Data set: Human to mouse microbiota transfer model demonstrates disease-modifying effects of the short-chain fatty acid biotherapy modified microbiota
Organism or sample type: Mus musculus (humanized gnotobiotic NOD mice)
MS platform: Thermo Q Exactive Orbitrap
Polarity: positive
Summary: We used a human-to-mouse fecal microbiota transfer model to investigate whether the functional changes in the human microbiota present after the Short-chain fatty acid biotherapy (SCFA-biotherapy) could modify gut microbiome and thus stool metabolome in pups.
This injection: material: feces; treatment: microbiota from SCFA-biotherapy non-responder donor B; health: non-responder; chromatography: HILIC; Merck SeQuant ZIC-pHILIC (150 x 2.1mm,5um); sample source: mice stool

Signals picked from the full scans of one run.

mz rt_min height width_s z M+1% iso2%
157.1339 19.22 1.2e6 30 - - -
231.1819 19.24 1.8e6 26 - - -
434.2289 19.24 1.7e6 31 1 42 -
206.1523 19.30 1.3e6 19 - - -
234.0776 19.32 2.9e6 176 1 14 -
270.1817 19.32 2.1e6 33 - - -
182.1028 19.33 2.3e6 81 1 13 -
377.1735 19.33 1.5e6 30 - - -
296.1345 19.35 1.4e6 64 - - -
334.1768 19.36 2.1e6 38 1 19 -
388.2077 19.36 2.0e6 32 - - -
294.1817 19.38 2.9e6 25 1 19 -
234.1341 19.38 2.0e6 55 - - -
205.1552 19.44 1.2e6 27 - - -
161.1289 19.47 2.5e6 37 - - -
250.1654 19.49 3.2e6 29 - - -
328.1664 19.49 1.0e6 26 - - -
227.1590 19.51 3.3e6 30 - - -
253.1748 19.51 1.4e6 21 - - -
167.1183 19.54 2.1e6 59 - - -
296.1973 19.54 2.0e6 48 - - -
306.1549 19.54 1.7e6 145 - - -
236.1498 19.62 5.3e6 23 - - -
316.1746 19.62 4.3e6 33 1 17 -
359.1964 19.62 1.7e6 29 - - -
398.2025 19.63 2.3e6 59 - - -
339.1549 19.65 1.7e6 68 - - -
409.1970 19.66 3.6e6 38 - - -
354.1553 19.66 1.6e6 42 - - -
454.3475 19.68 4.7e6 289 - - -
282.1570 19.69 1.1e6 25 - - -
345.1816 19.71 2.0e6 25 - - -
410.2008 19.71 1.5e6 34 - - -
387.2494 19.71 1.1e6 156 1 23 -
237.1241 19.73 1.3e6 41 - - -
309.1814 19.74 1.5e6 45 - - -
234.1094 19.79 2.5e6 24 - - -
268.1755 19.79 1.3e6 26 - - -
380.2179 19.79 1.2e6 43 - - -
280.1397 19.80 1.9e6 37 - - -
273.1566 19.80 1.7e6 17 - - -
424.2083 19.80 1.4e6 24 - - -
341.2630 19.84 4.1e6 199 - - -
288.1446 19.85 1.2e6 27 - - -
271.1656 19.87 2.7e6 61 - - -
213.1351 19.87 1.7e6 24 - - -
428.2149 19.91 3.2e6 25 - - -
274.1405 19.91 2.2e6 27 - - -
136.0971 19.91 1.5e6 36 - - -
260.1972 19.93 2.4e6 15 1 16 -
265.1549 19.95 2.1e6 39 - - -
351.2510 19.95 1.3e6 49 - - -
339.1911 19.95 1.2e6 52 - - -
151.6259 19.96 5.2e6 17 2 17 -
393.2251 19.96 4.3e6 37 1 22 -
342.2109 19.96 3.9e6 18 - - -
260.1494 19.96 3.9e6 49 - - -
144.6181 19.96 3.5e6 15 - - -
290.1508 19.96 1.3e6 21 - - -
332.1978 19.96 1.2e6 73 - - -
267.1346 19.98 1.9e6 27 - - -
326.2079 19.98 1.7e6 29 - - -
128.9537 19.98 1.2e6 108 - - -
320.1974 19.98 1.1e6 55 - - -
148.0971 19.99 3.6e6 95 - - -
288.1709 19.99 2.2e6 36 - - -
228.1697 19.99 1.6e6 18 - - -
374.2368 19.99 1.3e6 156 - - -
297.1813 19.99 1.1e6 27 - - -
308.1973 20.01 2.1e6 39 - - -
147.1131 20.01 1.9e6 25 - - -
288.2285 20.01 1.3e6 17 - - -
318.1817 20.01 1.2e6 26 - - -
370.2087 20.01 1.1e6 12 - - -
296.1493 20.01 1.1e6 43 - - -
284.1975 20.03 1.9e6 25 - - -
302.1870 20.03 1.5e6 32 - - -
368.2174 20.03 1.4e6 22 - - -
454.2197 20.03 1.1e6 23 - - -
338.2078 20.10 1.8e6 58 - - -
207.1134 20.12 3.2e6 27 - - -
329.1706 20.12 2.3e6 68 - - -
179.0926 20.12 1.4e6 19 2 34 -
305.1713 20.12 1.2e6 31 - - -
348.1922 20.14 5.4e6 24 - - -
357.1794 20.14 2.5e6 16 - - -
206.1393 20.14 2.4e6 27 - - -
334.2130 20.17 1.4e6 31 - - -
378.2021 20.17 1.3e6 37 - - -
393.1694 20.18 4.0e6 23 - - -
256.1659 20.18 2.7e6 32 - - -
449.2403 20.18 2.7e6 21 - - -
362.2014 20.18 2.7e6 24 - - -
292.1873 20.18 2.0e6 17 - - -
137.6102 20.18 1.9e6 17 - - -
246.1348 20.20 1.5e6 26 - - -
349.1959 20.20 1.5e6 20 - - -
303.1677 20.21 2.6e6 12 - - -
258.1339 20.21 1.5e6 33 - - -
380.1820 20.23 4.9e6 25 1 23 -
